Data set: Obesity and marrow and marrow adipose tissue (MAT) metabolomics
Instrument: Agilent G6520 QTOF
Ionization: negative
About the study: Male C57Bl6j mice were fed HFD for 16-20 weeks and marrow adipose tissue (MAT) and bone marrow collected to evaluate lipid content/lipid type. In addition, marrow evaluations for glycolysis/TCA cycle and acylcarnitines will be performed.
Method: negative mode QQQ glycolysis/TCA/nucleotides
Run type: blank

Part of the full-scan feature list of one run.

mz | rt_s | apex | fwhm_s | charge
130.990 | 7 | 3.7e2 | 6 | -
290.908 | 11 | 6.2e2 | 6 | -
209.933 | 11 | 5.7e2 | 7 | -
332.917 | 11 | 3.7e2 | 6 | -
330.977 | 15 | 4.3e2 | 8 | -
380.982 | 15 | 3.4e2 | 6 | -
285.104 | 16 | 4.1e2 | 6 | -
341.031 | 17 | 5.0e2 | 6 | -
250.980 | 18 | 5.6e2 | 10 | -
263.053 | 18 | 3.7e2 | 10 | -
348.877 | 20 | 5.3e2 | 27 | -
141.016 | 20 | 3.3e2 | 25 | -
173.956 | 21 | 4.7e2 | 17 | -
241.217 | 22 | 5.8e2 | 26 | -
489.280 | 22 | 5.7e2 | 37 | -
276.052 | 22 | 4.4e2 | 24 | -
253.018 | 23 | 4.2e2 | 7 | -
150.885 | 23 | 3.8e2 | 7 | -
347.087 | 23 | 3.2e2 | 5 | -
277.145 | 24 | 6.6e2 | 27 | -
282.253 | 25 | 7.0e2 | 90 | -
270.901 | 25 | 4.9e2 | 16 | -
372.139 | 25 | 3.7e2 | 11 | -
303.236 | 26 | 5.1e2 | 21 | -
248.043 | 27 | 7.6e2 | 17 | -
331.100 | 27 | 5.1e2 | 10 | -
388.133 | 27 | 3.5e2 | 13 | -
265.148 | 28 | 5.4e2 | 5 | -
341.029 | 28 | 4.5e2 | 19 | -
280.985 | 28 | 4.2e2 | 9 | -
193.052 | 28 | 3.7e2 | 9 | -
150.887 | 30 | 5.1e2 | 13 | -
180.990 | 30 | 4.8e2 | 34 | -
501.268 | 30 | 3.9e2 | 6 | -
503.269 | 30 | 3.7e2 | 7 | -
421.227 | 31 | 4.7e2 | 24 | -
347.083 | 31 | 4.3e2 | 8 | -
290.903 | 32 | 6.3e2 | 9 | -
153.869 | 32 | 3.8e2 | 6 | -
112.051 | 35 | 7.8e2 | 23 | -
94.925 | 35 | 6.3e2 | 36 | -
396.863 | 35 | 5.3e2 | 20 | -
215.033 | 35 | 4.8e2 | 50 | -
472.249 | 35 | 3.4e2 | 10 | -
152.883 | 36 | 4.6e2 | 5 | -
272.886 | 37 | 3.6e2 | 18 | -
212.929 | 37 | 3.2e2 | 6 | -
329.095 | 38 | 5.2e2 | 12 | -
276.048 | 38 | 4.1e2 | 6 | -
380.976 | 39 | 4.5e2 | 10 | -
346.873 | 39 | 4.0e2 | 7 | -
314.907 | 39 | 3.7e2 | 10 | -
388.137 | 40 | 5.7e2 | 6 | -
230.986 | 40 | 3.9e2 | 13 | -
326.021 | 41 | 6.3e2 | 35 | -
311.167 | 41 | 4.8e2 | 15 | -
461.268 | 42 | 5.6e2 | 42 | -
280.984 | 42 | 4.1e2 | 11 | -
111.001 | 42 | 3.7e2 | 18 | -
370.867 | 43 | 7.2e2 | 34 | -
303.231 | 43 | 5.4e2 | 20 | -
304.062 | 43 | 4.0e2 | 6 | -
293.892 | 44 | 4.3e2 | 20 | -
290.908 | 45 | 5.3e2 | 10 | -
347.092 | 45 | 3.4e2 | 9 | -
174.956 | 48 | 5.0e2 | 41 | -
198.954 | 48 | 4.5e2 | 17 | -
280.237 | 49 | 5.3e2 | 39 | -
288.069 | 49 | 5.2e2 | 14 | -
316.065 | 49 | 5.1e2 | 21 | -
153.867 | 49 | 3.4e2 | 6 | -
289.909 | 50 | 6.2e2 | 52 | -
388.134 | 50 | 3.8e2 | 6 | -
268.800 | 50 | 3.3e2 | 8 | -
370.869 | 51 | 6.6e2 | 23 | -
150.886 | 51 | 3.5e2 | 7 | -
248.046 | 54 | 6.9e2 | 37 | -
241.217 | 54 | 6.3e2 | 59 | -
171.138 | 54 | 6.1e2 | 13 | -
325.183 | 54 | 4.0e2 | 10 | -
489.281 | 55 | 4.3e2 | 8 | -
230.985 | 55 | 3.9e2 | 25 | -
114.056 | 55 | 3.4e2 | 17 | -
329.095 | 56 | 6.4e2 | 12 | -
280.985 | 57 | 3.6e2 | 7 | -
312.906 | 58 | 7.3e2 | 15 | -
172.838 | 58 | 4.4e2 | 5 | -
157.123 | 58 | 3.3e2 | 17 | -
311.906 | 59 | 5.2e2 | 45 | -
421.226 | 59 | 3.4e2 | 12 | -
194.905 | 60 | 5.0e2 | 40 | -
250.984 | 60 | 4.5e2 | 7 | -
171.136 | 61 | 5.6e2 | 26 | -
276.048 | 61 | 4.1e2 | 18 | -
461.271 | 61 | 3.7e2 | 25 | -
253.019 | 62 | 5.3e2 | 18 | -
396.868 | 62 | 4.6e2 | 30 | -
515.279 | 62 | 3.5e2 | 7 | -
59.014 | 63 | 5.7e2 | 35 | -
198.954 | 63 | 5.2e2 | 8 | -
304.061 | 63 | 4.4e2 | 10 | -
325.182 | 63 | 3.5e2 | 5 | -
389.122 | 63 | 3.2e2 | 7 | -
209.935 | 64 | 6.8e2 | 47 | -
208.074 | 65 | 5.9e2 | 12 | -
311.168 | 65 | 5.4e2 | 10 | -
365.886 | 65 | 4.1e2 | 17 | -
380.977 | 65 | 4.1e2 | 4 | -
346.879 | 66 | 6.1e2 | 6 | -
341.033 | 66 | 5.2e2 | 28 | -
341.029 | 68 | 5.1e2 | 15 | -
136.891 | 68 | 3.9e2 | 20 | -
312.904 | 70 | 8.4e2 | 6 | -
168.990 | 72 | 6.6e2 | 23 | -
215.031 | 74 | 5.9e2 | 7 | -
257.930 | 74 | 5.9e2 | 15 | -
208.070 | 74 | 4.2e2 | 11 | -
339.032 | 75 | 7.2e2 | 8 | -
330.919 | 75 | 6.3e2 | 43 | -
250.982 | 76 | 5.7e2 | 13 | -
153.869 | 76 | 3.7e2 | 6 | -
261.057 | 77 | 8.2e2 | 52 | -
331.098 | 77 | 3.5e2 | 9 | -
269.248 | 78 | 6.0e2 | 37 | -
289.909 | 78 | 5.0e2 | 22 | -
150.887 | 79 | 5.0e2 | 44 | -
276.046 | 79 | 4.2e2 | 13 | -
215.033 | 81 | 4.9e2 | 8 | -
195.813 | 83 | 6.6e2 | 8 | -
111.002 | 83 | 4.5e2 | 12 | -
285.102 | 84 | 6.3e2 | 12 | -
270.902 | 84 | 5.9e2 | 7 | -
329.091 | 84 | 5.1e2 | 8 | -
112.051 | 85 | 5.8e2 | 54 | -
270.897 | 86 | 5.4e2 | 24 | -
341.031 | 86 | 3.6e2 | 6 | -
172.839 | 87 | 3.3e2 | 5 | -
277.143 | 88 | 6.0e2 | 32 | -
380.975 | 88 | 5.8e2 | 10 | -
239.061 | 88 | 4.9e2 | 11 | -
250.035 | 88 | 3.7e2 | 8 | -
272.884 | 88 | 3.7e2 | 20 | -
311.169 | 89 | 4.7e2 | 5 | -
136.893 | 89 | 4.4e2 | 5 | -
194.907 | 89 | 4.3e2 | 10 | -
257.933 | 90 | 4.5e2 | 8 | -
270.901 | 90 | 4.1e2 | 7 | -
130.991 | 92 | 4.4e2 | 14 | -
168.988 | 93 | 7.5e2 | 34 | -
303.235 | 94 | 6.3e2 | 20 | -
217.030 | 94 | 4.0e2 | 10 | -
250.982 | 95 | 5.9e2 | 4 | -
699.353 | 95 | 5.5e2 | 6 | -
227.201 | 95 | 5.2e2 | 14 | -
527.276 | 96 | 8.3e2 | 7 | -
500.255 | 96 | 6.0e2 | 11 | -
544.293 | 96 | 5.5e2 | 16 | -
417.012 | 96 | 3.7e2 | 7 | -
390.130 | 97 | 8.1e2 | 9 | -
253.019 | 97 | 7.6e2 | 10 | -
445.229 | 97 | 7.1e2 | 12 | -
289.909 | 97 | 6.0e2 | 22 | -
458.217 | 97 | 5.4e2 | 6 | -
697.353 | 97 | 5.4e2 | 6 | -
330.082 | 97 | 4.5e2 | 9 | -
110.899 | 97 | 4.3e2 | 18 | -
314.907 | 97 | 3.8e2 | 15 | -
421.220 | 98 | 7.9e2 | 10 | -
446.236 | 98 | 6.9e2 | 21 | -
474.244 | 98 | 6.5e2 | 19 | -
291.096 | 98 | 4.6e2 | 11 | -
422.111 | 98 | 4.4e2 | 8 | -
518.267 | 98 | 4.1e2 | 9 | -
755.369 | 98 | 3.7e2 | 6 | -
504.277 | 99 | 8.3e2 | 8 | -
415.178 | 99 | 7.3e2 | 16 | -
116.972 | 99 | 6.6e2 | 13 | -
431.177 | 99 | 6.4e2 | 13 | -
343.106 | 99 | 4.8e2 | 13 | -
377.089 | 99 | 4.4e2 | 10 | -
691.348 | 99 | 3.8e2 | 7 | -
346.877 | 100 | 6.9e2 | 39 | -
635.355 | 100 | 6.9e2 | 13 | -
423.090 | 100 | 6.7e2 | 5 | -
532.298 | 100 | 5.9e2 | 9 | -
215.036 | 100 | 5.2e2 | 24 | -
290.909 | 100 | 5.2e2 | 9 | -
485.258 | 100 | 4.8e2 | 8 | -
174.955 | 101 | 7.0e2 | 14 | -
276.050 | 101 | 6.8e2 | 10 | -
396.866 | 101 | 6.6e2 | 13 | -
176.045 | 101 | 6.5e2 | 7 | -
282.250 | 101 | 6.1e2 | 16 | -
661.366 | 101 | 6.1e2 | 15 | -
516.277 | 101 | 5.8e2 | 15 | -
367.068 | 101 | 5.7e2 | 12 | -
360.142 | 101 | 5.2e2 | 11 | -
528.278 | 101 | 5.2e2 | 16 | -
671.333 | 102 | 8.2e2 | 13 | -
372.135 | 102 | 8.2e2 | 13 | -
